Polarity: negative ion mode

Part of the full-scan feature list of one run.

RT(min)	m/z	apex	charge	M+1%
4.90	222.050	2.7e2	-	-
4.90	223.510	2.0e2	-	-
4.90	225.056	2.0e2	-	-
4.90	1073.134	1.9e2	1	55
4.90	149.022	1.9e2	-	-
4.90	717.074	1.3e2	-	-
4.90	807.296	1.2e2	1	49
4.90	1019.214	1.2e2	-	-
4.90	338.067	1.2e2	-	-
4.90	209.042	1.1e2	-	-
4.90	1072.145	1.1e2	-	-
4.90	1017.208	1.0e2	-	-
4.90	1057.163	8.2e1	-	-
4.90	371.064	7.7e1	-	-
4.90	1020.235	5.8e1	1	37
4.90	116.928	5.6e1	-	-
4.90	342.104	5.1e1	-	-
4.91	677.122	4.0e3	1	34
4.91	208.032	5.5e2	-	-
4.91	438.991	4.2e2	1	35
4.91	401.120	2.4e2	1	23
4.91	561.121	1.8e2	1	41
4.91	711.132	1.8e2	1	28
4.91	165.051	1.7e2	-	-
4.91	1070.121	1.4e2	-	-
4.91	695.137	1.2e2	1	42
4.91	239.055	1.1e2	-	-
4.91	665.128	1.1e2	1	50
4.91	147.043	9.9e1	-	-
4.91	649.165	9.7e1	-	-
4.91	178.062	9.3e1	-	-
4.91	166.061	8.2e1	-	-
4.91	1041.181	8.2e1	1	57
4.91	238.050	6.7e1	-	-
4.92	427.097	6.6e2	1	29
4.92	730.043	4.5e2	-	-
4.92	731.047	3.5e2	-	-
4.92	517.129	2.7e2	1	30
4.92	445.109	1.5e2	1	25
4.92	163.038	1.2e2	-	-
